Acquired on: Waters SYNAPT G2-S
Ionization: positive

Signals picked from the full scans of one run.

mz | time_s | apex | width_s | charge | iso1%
170.096 | 19 | 4.2e2 | 18 | - | -
201.955 | 24 | 2.4e2 | 11 | - | -
215.053 | 44 | 1.4e3 | 24 | - | -
204.086 | 48 | 1.6e3 | 20 | - | -
186.076 | 48 | 1.5e3 | 12 | - | -
241.031 | 48 | 1.1e3 | 15 | - | -
144.066 | 52 | 1.7e3 | 17 | - | -
356.947 | 52 | 1.4e3 | 20 | - | -
265.087 | 52 | 8.2e2 | 20 | - | -
230.981 | 56 | 1.7e3 | 12 | - | -
173.056 | 56 | 1.2e3 | 20 | - | -
378.139 | 56 | 9.3e2 | 23 | - | -
173.961 | 56 | 8.6e2 | 16 | - | -
124.991 | 56 | 5.2e2 | 48 | - | -
131.951 | 56 | 4.2e2 | 31 | - | -
242.046 | 61 | 1.7e3 | 16 | - | -
224.066 | 61 | 1.2e3 | 16 | - | -
283.165 | 61 | 1.1e3 | 16 | - | -
186.992 | 61 | 6.1e2 | 20 | - | -
362.081 | 61 | 5.4e2 | 20 | - | -
197.006 | 64 | 1.0e3 | 20 | - | -
308.084 | 64 | 5.1e2 | 15 | - | -
230.081 | 69 | 9.6e2 | 15 | - | -
310.100 | 69 | 9.5e2 | 16 | - | -
200.092 | 69 | 7.1e2 | 15 | - | -
281.074 | 69 | 6.9e2 | 20 | - | -
231.049 | 69 | 3.1e2 | 28 | - | -
231.084 | 72 | 1.8e3 | 24 | - | -
198.074 | 72 | 1.7e3 | 16 | - | -
303.071 | 72 | 1.5e3 | 28 | - | -
191.037 | 72 | 1.4e3 | 16 | - | -
168.029 | 72 | 1.4e3 | 20 | - | -
163.087 | 72 | 1.3e3 | 16 | - | -
149.022 | 72 | 1.1e3 | 23 | - | -
230.102 | 76 | 1.7e3 | 20 | - | -
121.066 | 76 | 1.2e3 | 12 | - | -
167.082 | 76 | 1.0e3 | 28 | - | -
229.032 | 76 | 1.0e3 | 36 | - | -
121.077 | 76 | 5.0e2 | 15 | - | -
141.959 | 76 | 4.6e2 | 44 | - | -
